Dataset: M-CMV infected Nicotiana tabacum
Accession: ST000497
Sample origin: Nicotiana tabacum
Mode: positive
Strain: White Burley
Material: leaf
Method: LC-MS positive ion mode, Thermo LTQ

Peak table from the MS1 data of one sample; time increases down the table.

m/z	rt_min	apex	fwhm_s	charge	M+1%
802.9	5.96	3.6e4	2	-	-
852.9	5.96	2.7e4	18	-	-
856.8	5.96	2.0e4	7	-	-
789.8	5.96	1.9e4	5	-	-
877.7	5.96	1.9e4	2	-	-
645.6	5.96	1.5e4	5	-	-
873.9	5.96	1.5e4	4	-	-
312.2	5.96	1.4e4	3	-	-
806.8	5.97	5.8e4	4	1	55
685.7	5.97	5.7e4	4	1	48
306.4	5.97	4.4e4	2	1	30
784.7	5.97	3.9e4	5	1	67
381.4	5.97	3.6e4	2	-	-
369.3	5.97	3.4e4	2	1	31
836.8	5.97	2.9e4	8	-	-
878.5	5.97	2.7e4	3	-	-
580.5	5.97	2.1e4	3	-	-
667.6	5.97	1.9e4	2	-	-
946.8	5.97	1.7e4	4	-	-
375.4	5.97	1.6e4	3	-	-
826.7	5.97	1.4e4	8	-	-
688.7	5.97	1.4e4	6	-	-
961.9	5.97	3.6e4	3	1	58
679.6	5.97	3.3e4	6	-	-
904.8	5.97	2.6e4	4	-	-
851.9	5.97	2.6e4	5	-	-
998.7	5.97	1.4e4	3	-	-
775.1	5.98	2.6e4	2	-	-
956.0	5.98	2.5e4	3	1	42
933.8	5.99	6.3e4	4	-	-
548.5	5.99	1.4e4	4	-	-
407.4	6.00	3.8e4	2	-	-
865.1	6.00	2.1e4	5	1	74
936.5	6.00	3.9e4	6	-	-
408.5	6.00	1.9e4	3	-	-
938.6	6.00	1.8e4	13	-	-
310.4	6.00	1.7e4	2	-	-
613.8	6.00	1.6e4	5	-	-
769.8	6.02	6.4e4	3	-	-
278.5	6.02	2.0e4	4	-	-
